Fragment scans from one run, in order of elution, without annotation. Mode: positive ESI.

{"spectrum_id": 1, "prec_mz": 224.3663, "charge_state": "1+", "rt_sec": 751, "x": [165.212,183.055,196.211,204.211,206.259,207.209], "y": [138,210,185,100,999,186]}

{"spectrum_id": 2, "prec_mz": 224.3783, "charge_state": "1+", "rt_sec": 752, "x": [93.089,119.118,136.117,147.169,161.210,165.148,177.054,179.210,189.117,194.236,201.148,206.257,207.264], "y": [98,87,100,174,51,94,44,32,90,809,77,999,329]}

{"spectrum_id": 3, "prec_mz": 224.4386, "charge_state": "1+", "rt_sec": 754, "x": [128.085,145.179,163.148,165.177,167.211,178.148,182.835,183.212,194.235,207.250], "y": [110,70,194,39,153,175,92,137,999,519]}

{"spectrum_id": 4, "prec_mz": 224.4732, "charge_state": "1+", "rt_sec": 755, "x": [105.116,107.045,136.178,192.211], "y": [133,314,296,999]}

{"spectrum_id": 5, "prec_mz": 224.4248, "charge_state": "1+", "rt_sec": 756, "x": [108.085,163.211,194.234,206.260], "y": [30,66,999,287]}

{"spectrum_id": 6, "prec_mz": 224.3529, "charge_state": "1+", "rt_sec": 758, "x": [94.114,107.148,125.117,177.152,206.257,207.252], "y": [79,294,159,351,999,342]}

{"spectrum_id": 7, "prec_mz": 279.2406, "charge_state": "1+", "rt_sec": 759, "x": [149.135,201.099,204.761,205.119,219.131,223.188,261.226], "y": [999,145,65,345,725,46,37]}

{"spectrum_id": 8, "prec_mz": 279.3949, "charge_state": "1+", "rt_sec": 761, "x": [149.122,201.155,205.161,215.210,219.147,223.063,233.179,243.305,261.325], "y": [521,108,248,47,999,66,38,48,33]}

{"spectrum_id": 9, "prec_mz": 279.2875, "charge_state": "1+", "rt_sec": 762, "x": [149.130,201.120,204.780,205.080,219.137,261.194], "y": [686,188,53,138,999,98]}

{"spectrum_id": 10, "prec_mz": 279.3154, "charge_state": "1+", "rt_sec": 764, "x": [149.126,191.055,201.049,205.100,219.148,235.148], "y": [627,42,112,320,999,40]}

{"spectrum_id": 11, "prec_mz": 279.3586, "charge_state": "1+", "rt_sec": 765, "x": [149.120,201.104,205.034,205.246,219.139,261.195], "y": [859,99,304,92,999,103]}

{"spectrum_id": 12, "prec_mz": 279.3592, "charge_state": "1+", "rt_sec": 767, "x": [149.142,201.103,205.090,215.242,219.110,233.180], "y": [839,221,347,62,999,38]}

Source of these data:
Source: Chlosyne lacinia
Study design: Plant-insect interaction between Tithonia diversifolia and the butterfly Chlosyne lacinia was profiled by untargeted LC-MS/MS. Extracts of plant leaves and of insect feces, larvae, pupae, butterflies and eggs were compared to follow how plant metabolites are processed.
Material: pupae
Method: positive mode, ion trap
Extract: methanol:water 7:3
Dataset: C.lacinia e T. diversifolia
